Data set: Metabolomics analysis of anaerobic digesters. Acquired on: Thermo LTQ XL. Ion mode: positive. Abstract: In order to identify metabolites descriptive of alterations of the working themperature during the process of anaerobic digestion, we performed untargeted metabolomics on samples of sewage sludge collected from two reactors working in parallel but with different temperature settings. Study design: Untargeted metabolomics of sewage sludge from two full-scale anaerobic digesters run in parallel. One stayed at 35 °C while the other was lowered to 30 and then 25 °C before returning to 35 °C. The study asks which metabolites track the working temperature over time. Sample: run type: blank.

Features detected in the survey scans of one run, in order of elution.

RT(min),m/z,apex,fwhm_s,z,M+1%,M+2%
7.06,104.992,1.2e4,15,-,-,-
7.06,159.124,9.0e3,43,-,-,-
7.06,212.086,9.0e3,17,-,-,-
7.06,290.232,5.2e3,16,-,-,-
7.06,194.652,4.9e3,31,-,-,-
7.07,258.279,8.1e3,21,-,-,-
7.09,104.107,9.2e3,16,-,-,-
7.09,164.080,8.1e3,29,-,-,-
7.09,397.294,5.6e3,17,-,-,-
7.09,123.089,5.3e3,5,-,-,-
7.10,164.107,3.5e4,5,-,-,-
7.10,325.073,1.4e4,14,-,-,-
7.10,286.106,8.8e3,25,-,-,-
7.10,114.893,7.7e3,16,-,-,-
7.10,611.354,5.0e3,6,-,-,-
7.12,155.154,2.2e4,16,-,-,-
7.12,111.066,1.3e4,12,-,-,-
7.12,96.921,9.8e3,19,-,-,-
7.13,118.086,1.1e5,81,-,-,-
7.15,114.091,1.4e4,20,-,-,-
7.15,288.253,1.3e4,14,-,-,-
7.15,178.125,1.2e4,10,-,-,-
7.15,394.352,7.2e3,12,-,-,-
7.15,452.393,5.6e3,8,-,-,-
7.15,164.120,5.5e3,6,-,-,-
7.18,166.113,6.3e3,19,-,-,-
7.18,164.140,6.1e3,22,-,-,-
7.18,101.085,5.3e3,21,-,-,-
7.19,81.988,1.7e4,14,-,-,-
7.19,232.190,1.1e4,59,-,-,-
7.19,164.099,5.7e3,8,-,-,-
7.21,146.093,1.2e4,16,-,-,-
7.22,102.068,6.7e3,15,-,-,-
7.24,263.178,7.5e3,20,-,-,-
7.24,82.052,5.8e3,25,-,-,-
7.24,79.029,5.6e3,16,-,-,-
7.25,130.159,1.7e5,16,1,6,-
7.25,83.060,1.1e4,29,-,-,-
7.25,150.094,5.7e3,6,-,-,-
7.28,391.284,8.2e3,29,-,-,-
7.28,119.089,5.0e3,12,-,-,-
7.30,165.115,5.7e3,24,-,-,-
7.32,164.106,3.5e4,13,-,-,-
7.32,274.237,2.2e4,35,-,-,-
7.32,111.066,1.1e4,9,-,-,-
7.33,165.109,1.0e5,26,-,-,-
7.33,146.094,7.4e3,9,-,-,-
7.35,146.099,6.5e3,29,-,-,-
7.36,164.106,3.5e4,17,-,-,-
7.36,81.988,1.5e4,7,-,-,-
7.36,455.347,1.2e4,33,-,-,-
7.36,79.990,6.1e3,4,-,-,-
7.38,192.141,1.7e4,14,-,-,-
7.38,325.072,1.1e4,26,-,-,-
7.39,74.096,7.4e4,114,-,-,-
7.39,114.091,1.5e4,23,-,-,-
7.39,166.114,6.8e3,32,-,-,-
7.39,109.076,6.4e3,10,-,-,-
7.39,139.914,5.9e3,8,-,-,-
7.41,79.989,3.8e5,26,-,-,-
7.41,399.358,2.4e4,10,1,30,-
7.41,172.152,4.8e3,13,-,-,-
7.42,457.410,1.1e4,9,-,-,-
7.42,195.122,8.4e3,72,-,-,-
7.42,326.068,7.3e3,18,-,-,-
7.44,260.222,1.4e4,32,-,-,-
7.44,178.125,1.1e4,11,-,-,-
7.44,81.044,1.0e4,12,-,-,-
7.44,415.324,7.0e3,15,-,-,-
7.45,165.109,1.4e5,22,-,-,-
7.45,394.352,7.0e3,10,-,-,-
7.45,391.224,5.9e3,27,-,-,-
7.45,177.142,5.1e3,9,-,-,-
7.47,286.107,1.3e4,14,-,-,-
7.47,268.099,1.3e4,6,-,-,-
7.47,202.180,9.4e3,15,-,-,-
7.47,114.893,7.0e3,9,-,-,-
7.47,194.117,5.6e3,11,-,-,-
7.48,287.116,7.1e4,19,-,-,-
7.48,95.024,9.9e3,4,-,-,-
7.48,104.992,6.1e3,20,-,-,-
7.50,262.201,1.8e4,23,-,-,-
7.50,96.921,8.9e3,6,-,-,-
7.50,83.060,8.1e3,13,-,-,-
7.50,167.110,4.9e3,8,-,-,-
7.51,246.206,2.5e5,34,-,-,-
7.51,286.121,9.2e3,8,-,-,-
7.51,411.323,8.9e3,10,-,-,-
7.51,77.071,5.5e3,7,-,-,-
7.51,217.105,4.9e3,10,-,-,-
7.53,502.372,3.3e4,415,-,-,-
7.53,82.970,7.8e3,16,-,-,-
7.53,264.217,6.4e3,18,-,-,-
7.54,64.015,1.8e5,35,-,-,-
7.54,164.049,8.9e3,95,-,-,-
7.54,165.115,7.4e3,46,-,-,-
7.54,151.096,6.3e3,10,-,-,-
7.56,300.202,5.3e3,14,-,-,-
7.56,222.163,4.9e3,10,-,-,-
7.57,155.154,2.7e4,21,-,-,-
